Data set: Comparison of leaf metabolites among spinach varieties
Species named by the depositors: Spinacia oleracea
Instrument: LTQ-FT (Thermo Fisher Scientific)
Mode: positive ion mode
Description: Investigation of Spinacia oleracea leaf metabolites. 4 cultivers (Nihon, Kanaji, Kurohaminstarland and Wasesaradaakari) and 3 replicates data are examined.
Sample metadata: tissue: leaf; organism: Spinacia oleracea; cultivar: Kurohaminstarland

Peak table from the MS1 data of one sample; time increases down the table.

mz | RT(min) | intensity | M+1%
683.159 | 31.03 | 7.8e4 | 33
377.041 | 31.09 | 4.6e4 | -
731.291 | 31.25 | 1.1e5 | 35
380.032 | 31.41 | 6.3e4 | -
667.128 | 31.91 | 5.8e4 | 33
377.041 | 31.97 | 4.7e4 | -
378.035 | 32.11 | 2.1e5 | -
235.180 | 32.11 | 1.5e5 | 22
992.753 | 32.11 | 5.4e4 | 33
376.038 | 32.14 | 2.9e5 | -
380.032 | 32.14 | 6.7e4 | -
993.154 | 32.14 | 6.2e4 | -
992.954 | 32.17 | 7.2e4 | 14
697.139 | 32.27 | 3.6e5 | 39
993.355 | 32.27 | 4.9e4 | -
540.946 | 32.68 | 6.6e4 | -
316.284 | 32.94 | 7.2e4 | -
235.180 | 33.29 | 1.6e5 | -
711.154 | 33.34 | 2.2e5 | 41
681.144 | 33.75 | 1.5e5 | 37
378.035 | 33.78 | 2.0e5 | -
378.035 | 34.34 | 2.0e5 | 16
810.414 | 34.34 | 1.7e5 | -
235.180 | 34.44 | 1.4e5 | -
378.035 | 34.47 | 1.9e5 | 14
811.417 | 34.76 | 6.8e4 | 10
469.353 | 34.91 | 4.6e4 | -
378.035 | 34.94 | 2.0e5 | 14
810.916 | 34.94 | 1.5e5 | -
377.041 | 34.94 | 4.7e4 | -
378.035 | 35.04 | 1.8e5 | -
378.035 | 35.53 | 1.9e5 | -
809.394 | 35.69 | 7.0e4 | -
378.035 | 35.72 | 2.1e5 | -
1092.065 | 35.88 | 5.7e4 | 94
1092.315 | 35.91 | 7.8e4 | -
378.035 | 35.98 | 1.9e5 | 13
694.400 | 35.98 | 1.2e5 | 38
677.373 | 36.01 | 1.4e5 | 37
235.181 | 36.07 | 1.3e5 | -
378.035 | 36.19 | 2.1e5 | 15
266.232 | 36.22 | 1.2e5 | 15
387.180 | 36.28 | 6.1e4 | 28
249.206 | 36.28 | 5.5e4 | -
404.206 | 36.30 | 8.1e4 | 29
266.232 | 36.33 | 1.2e5 | 15
253.082 | 36.51 | 7.0e4 | -
253.086 | 36.56 | 2.1e6 | 17
126.543 | 36.56 | 6.1e4 | -
253.085 | 36.59 | 2.5e6 | 15
505.164 | 36.59 | 2.7e5 | 39
126.543 | 36.62 | 6.2e4 | -
253.088 | 36.64 | 1.9e5 | -
380.032 | 36.64 | 6.3e4 | 22
253.089 | 36.64 | 5.3e4 | -
126.543 | 36.67 | 6.7e4 | -
677.373 | 36.70 | 7.8e4 | 37
694.400 | 36.70 | 7.5e4 | 37
377.041 | 36.70 | 4.9e4 | -
376.038 | 36.88 | 2.9e5 | 15
380.032 | 36.88 | 6.4e4 | -
740.521 | 37.02 | 4.8e4 | -
599.409 | 37.13 | 1.5e5 | 38
469.353 | 37.39 | 5.1e4 | -
378.035 | 37.59 | 2.0e5 | -
518.324 | 37.67 | 1.2e5 | 22
378.035 | 37.96 | 2.1e5 | 15
235.180 | 37.96 | 1.9e5 | -
235.180 | 38.24 | 1.6e5 | -
518.323 | 38.30 | 1.2e5 | 24
736.490 | 38.38 | 6.0e4 | -
380.032 | 38.41 | 6.2e4 | -
376.038 | 38.43 | 2.7e5 | -
378.035 | 38.67 | 2.1e5 | -
621.270 | 38.69 | 1.1e5 | -
380.032 | 38.69 | 7.1e4 | -
469.353 | 39.01 | 5.3e4 | -
376.038 | 39.16 | 3.0e5 | 15
478.292 | 39.16 | 5.3e4 | 33
469.353 | 39.48 | 4.6e4 | -
377.041 | 39.57 | 4.6e4 | -
599.409 | 39.71 | 4.0e5 | 36
478.292 | 39.82 | 5.3e4 | 37
377.041 | 39.82 | 4.5e4 | -
380.032 | 40.03 | 6.7e4 | -
758.569 | 40.06 | 7.5e5 | -
758.585 | 40.09 | 4.4e4 | -
378.035 | 40.12 | 2.1e5 | -
520.339 | 40.24 | 1.0e5 | 28
415.211 | 40.26 | 1.3e5 | 18
432.238 | 40.26 | 1.2e5 | 24
376.038 | 40.29 | 2.3e5 | -
759.572 | 40.43 | 3.6e5 | -
599.409 | 40.49 | 5.4e4 | 42
378.035 | 40.72 | 2.0e5 | -
540.612 | 40.77 | 7.8e4 | -
380.032 | 40.83 | 5.9e4 | 23
540.946 | 40.88 | 6.1e4 | -
520.339 | 40.96 | 1.5e5 | 26
760.575 | 40.96 | 9.0e4 | -
380.032 | 40.96 | 7.5e4 | -
515.321 | 41.07 | 9.9e4 | 19
532.348 | 41.07 | 9.6e4 | 32
779.526 | 41.15 | 7.9e4 | -
609.280 | 41.30 | 3.3e5 | -
378.035 | 41.30 | 2.6e5 | -
235.180 | 41.30 | 2.0e5 | 23
380.032 | 41.30 | 8.0e4 | -
583.414 | 41.40 | 1.4e6 | 47
291.708 | 41.40 | 4.5e4 | 52
454.293 | 41.77 | 7.0e4 | 33
235.180 | 41.80 | 1.7e5 | 22
235.180 | 41.93 | 1.9e5 | -
380.032 | 41.93 | 7.5e4 | -
377.041 | 41.93 | 5.3e4 | -
780.541 | 42.04 | 3.1e5 | -
778.555 | 42.04 | 1.9e5 | -
235.181 | 42.04 | 1.6e5 | -
389.264 | 42.04 | 4.7e4 | -
779.509 | 42.06 | 1.7e5 | -
389.772 | 42.06 | 4.4e4 | -
378.035 | 42.14 | 2.4e5 | 14
235.180 | 42.17 | 1.9e5 | 22
235.181 | 42.24 | 1.8e5 | -
714.507 | 42.56 | 8.3e4 | -
779.480 | 42.90 | 4.4e4 | -
235.180 | 42.98 | 2.1e5 | 23
377.041 | 42.98 | 7.3e4 | -
389.270 | 43.01 | 1.0e5 | -
1119.727 | 43.06 | 4.7e4 | -
778.537 | 43.16 | 3.7e6 | 43
776.540 | 43.16 | 1.2e5 | -
779.559 | 43.16 | 1.0e5 | -
954.596 | 43.16 | 7.6e4 | -
390.281 | 43.16 | 6.8e4 | -
758.586 | 43.16 | 5.6e4 | -
781.544 | 43.22 | 1.1e5 | -
778.569 | 43.22 | 7.4e4 | 51
955.621 | 43.24 | 2.8e5 | -
778.478 | 43.24 | 8.3e4 | -
614.487 | 43.29 | 1.8e5 | -
939.597 | 43.29 | 5.4e4 | -
778.505 | 43.32 | 3.4e5 | -
937.590 | 43.32 | 2.5e5 | -
781.525 | 43.32 | 1.3e5 | -
389.260 | 43.32 | 6.5e4 | -
390.268 | 43.32 | 4.4e4 | -
780.555 | 43.42 | 2.4e6 | 43
775.537 | 43.42 | 2.3e5 | -
390.278 | 43.42 | 7.0e4 | 36
780.523 | 43.45 | 2.8e5 | -
235.180 | 43.45 | 1.8e5 | -
488.272 | 43.45 | 4.6e4 | 58
938.594 | 43.48 | 1.4e5 | -
780.586 | 43.48 | 6.3e4 | 41
1118.723 | 43.50 | 6.8e4 | -
954.618 | 43.56 | 5.0e5 | -
235.180 | 43.56 | 1.9e5 | -
780.572 | 43.56 | 1.4e5 | -
380.032 | 43.56 | 1.0e5 | -
496.340 | 43.56 | 8.7e4 | 31
956.624 | 43.56 | 7.9e4 | -
783.565 | 43.56 | 4.5e4 | -
613.483 | 43.58 | 5.2e5 | -
781.544 | 43.73 | 1.3e5 | -
378.035 | 43.80 | 3.4e5 | 14
380.032 | 43.91 | 8.8e4 | 21
380.032 | 44.26 | 8.8e4 | -
779.527 | 44.26 | 4.8e4 | -
235.180 | 44.63 | 2.3e5 | 19
235.180 | 44.78 | 2.4e5 | -
380.032 | 44.78 | 9.7e4 | -
235.180 | 45.11 | 1.9e5 | -
540.612 | 45.21 | 6.9e4 | -
235.181 | 45.26 | 2.1e5 | -
784.617 | 45.32 | 4.7e4 | -
380.032 | 45.45 | 9.6e4 | -
235.180 | 45.47 | 2.5e5 | 18
392.293 | 45.47 | 9.1e4 | 40
785.606 | 45.58 | 5.4e4 | -
540.947 | 46.18 | 6.1e4 | -
236.184 | 46.21 | 4.5e4 | -
785.606 | 46.41 | 5.1e4 | -
784.616 | 46.68 | 6.2e4 | -
740.523 | 46.79 | 6.5e4 | 45
601.426 | 46.82 | 3.2e5 | 51
235.180 | 46.99 | 2.3e5 | 18
235.181 | 47.10 | 1.9e5 | -
716.524 | 47.36 | 1.3e5 | 42
392.284 | 47.71 | 4.6e4 | 50
784.603 | 47.74 | 2.1e5 | -
379.039 | 47.74 | 5.1e4 | -
376.042 | 47.74 | 4.5e4 | -
235.181 | 47.77 | 2.4e5 | 19
784.617 | 47.77 | 9.3e4 | 46
392.798 | 47.77 | 6.3e4 | -
784.554 | 47.82 | 3.4e5 | 48
784.524 | 47.82 | 6.8e4 | 54
784.585 | 47.88 | 4.7e6 | 46
376.038 | 47.88 | 4.6e5 | -
